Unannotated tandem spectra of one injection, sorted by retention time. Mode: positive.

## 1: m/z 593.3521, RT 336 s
593.351; 87 | 469.272; 11 | 468.263; 16 | 344.183; 100 | 343.176; 56 | 285.168; 41 | 211.129; 15 | 180.108; 12 | 164.076; 13 | 136.080; 13

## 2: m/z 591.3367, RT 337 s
591.335; 42 | 466.247; 7 | 343.175; 100 | 225.145; 7 | 211.129; 8 | 180.107; 10 | 164.076; 17 | 136.080; 18

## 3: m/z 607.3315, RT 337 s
303.179; 4 | 291.179; 41 | 273.168; 6 | 180.107; 12 | 166.091; 100 | 148.080; 42 | 106.068; 10

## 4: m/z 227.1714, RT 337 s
227.170; 6 | 209.160; 100 | 153.096; 10 | 125.100; 5 | 57.072; 17

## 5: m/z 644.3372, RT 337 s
644.336; 24 | 519.250; 22 | 206.088; 44 | 181.111; 14 | 180.107; 87 | 166.091; 10 | 162.096; 100 | 148.080; 24 | 138.096; 11 | 120.085; 9

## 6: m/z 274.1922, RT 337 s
257.165; 50 | 179.149; 51 | 161.137; 52 | 137.137; 100 | 135.121; 22 | 119.089; 21 | 95.088; 79 | 81.072; 88 | 69.072; 29 | 67.056; 35

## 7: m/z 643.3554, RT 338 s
400.234; 5 | 308.122; 6 | 303.179; 11 | 216.109; 7 | 206.088; 9 | 180.108; 100 | 162.096; 19 | 138.095; 6 | 124.079; 6 | 120.084; 6

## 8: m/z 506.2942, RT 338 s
373.285; 81 | 355.274; 100 | 159.122; 12 | 133.106; 9 | 119.089; 12 | 107.089; 14 | 105.073; 10 | 95.089; 9 | 93.073; 9 | 81.072; 12

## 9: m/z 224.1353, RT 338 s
224.135; 100 | 165.060; 37 | 121.069; 27 | 119.053; 8 | 113.967; 5 | 93.073; 68 | 91.057; 16 | 79.057; 24 | 60.083; 10 | 58.067; 14

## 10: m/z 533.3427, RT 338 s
480.292; 88 | 462.281; 74 | 337.262; 23 | 209.139; 16 | 159.122; 16 | 126.026; 100 | 119.089; 15 | 107.089; 16 | 105.073; 17 | 95.088; 17

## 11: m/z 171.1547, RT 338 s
171.155; 100 | 125.100; 4 | 100.115; 4 | 89.074; 85 | 83.088; 31 | 72.047; 81 | 55.056; 20

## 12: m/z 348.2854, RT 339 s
295.236; 29 | 277.225; 49 | 195.144; 36 | 173.123; 100 | 155.111; 33 | 109.105; 56 | 97.104; 20 | 93.073; 27 | 81.072; 45 | 67.056; 68

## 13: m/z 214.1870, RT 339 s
197.160; 9 | 179.148; 19 | 161.138; 42 | 109.105; 16 | 95.088; 100 | 83.088; 17 | 81.072; 42 | 69.072; 21 | 67.056; 33 | 55.056; 12

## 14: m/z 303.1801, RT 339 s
303.180; 23 | 243.156; 13 | 180.107; 100 | 138.095; 11 | 137.064; 5 | 124.080; 30 | 121.092; 5 | 120.085; 7 | 96.084; 5

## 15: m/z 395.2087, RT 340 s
395.209; 91 | 272.137; 64 | 271.129; 100 | 226.129; 45 | 212.113; 35 | 198.098; 17 | 124.080; 19 | 121.092; 9 | 120.084; 13 | 107.052; 11

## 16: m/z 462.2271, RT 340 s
149.064; 12 | 147.070; 19 | 135.085; 11 | 133.069; 10 | 129.059; 9 | 119.089; 100 | 107.089; 14 | 93.073; 9 | 85.031; 8 | 69.036; 28

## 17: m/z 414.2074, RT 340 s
414.204; 5 | 289.189; 11 | 271.176; 9 | 264.135; 9 | 191.112; 18 | 151.080; 100 | 126.026; 34 | 123.084; 14 | 95.088; 7 | 69.072; 6

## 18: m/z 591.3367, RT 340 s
591.336; 43 | 466.247; 5 | 343.176; 100 | 283.153; 4 | 225.146; 6 | 211.130; 8 | 180.108; 6 | 164.076; 19 | 136.080; 18

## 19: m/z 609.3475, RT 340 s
293.195; 39 | 291.179; 36 | 275.184; 7 | 180.107; 10 | 168.107; 45 | 166.091; 100 | 150.096; 32 | 148.080; 51 | 108.084; 31 | 106.068; 8

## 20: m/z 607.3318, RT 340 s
305.159; 8 | 303.180; 20 | 301.164; 8 | 291.179; 33 | 180.107; 49 | 166.091; 100 | 148.080; 42 | 136.116; 7 | 124.080; 11 | 106.068; 8

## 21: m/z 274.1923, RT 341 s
257.165; 34 | 179.149; 48 | 161.138; 48 | 137.137; 100 | 135.121; 19 | 119.089; 17 | 95.088; 67 | 81.072; 72 | 67.056; 32 | 55.056; 14

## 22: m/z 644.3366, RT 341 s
644.337; 21 | 280.126; 11 | 216.108; 11 | 206.088; 31 | 181.111; 16 | 180.108; 100 | 166.092; 12 | 162.096; 63 | 148.080; 26 | 124.080; 12

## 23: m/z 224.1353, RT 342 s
224.135; 100 | 165.060; 38 | 121.069; 25 | 119.053; 8 | 95.052; 7 | 93.073; 75 | 91.057; 21 | 79.057; 24 | 60.083; 9 | 58.067; 14

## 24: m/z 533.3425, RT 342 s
498.305; 15 | 480.292; 100 | 462.281; 48 | 337.262; 17 | 159.121; 14 | 147.122; 14 | 126.026; 67 | 107.089; 14 | 95.089; 14 | 81.072; 14

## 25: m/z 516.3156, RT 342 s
480.292; 100 | 462.280; 26 | 337.263; 15 | 147.121; 15 | 145.106; 16 | 126.026; 47 | 107.089; 18 | 105.073; 16 | 95.089; 15 | 81.072; 18

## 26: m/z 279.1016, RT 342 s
279.102; 100 | 219.064; 34 | 204.051; 9 | 201.053; 24 | 149.028; 49 | 124.091; 11 | 108.048; 7 | 92.052; 5 | 91.057; 5 | 81.072; 5

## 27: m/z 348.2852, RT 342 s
295.236; 23 | 277.224; 38 | 195.144; 29 | 173.123; 100 | 155.111; 34 | 109.105; 65 | 93.073; 22 | 83.088; 20 | 81.072; 35 | 67.056; 62

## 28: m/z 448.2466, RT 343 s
431.221; 8 | 151.080; 16 | 135.085; 54 | 129.059; 8 | 119.089; 100 | 107.089; 37 | 93.073; 14 | 91.057; 10 | 83.052; 8 | 69.036; 18

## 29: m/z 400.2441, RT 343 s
400.243; 33 | 294.199; 36 | 293.194; 31 | 275.155; 35 | 274.153; 49 | 169.110; 33 | 168.107; 100 | 150.096; 30 | 108.084; 92 | 107.052; 79

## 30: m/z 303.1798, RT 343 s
303.179; 100 | 243.157; 70 | 230.148; 7 | 228.132; 7 | 215.125; 10 | 180.107; 54 | 166.091; 9 | 148.080; 7 | 124.080; 24 | 120.085; 8

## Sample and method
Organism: Mus musculus
Mass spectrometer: Q Exactive
Study: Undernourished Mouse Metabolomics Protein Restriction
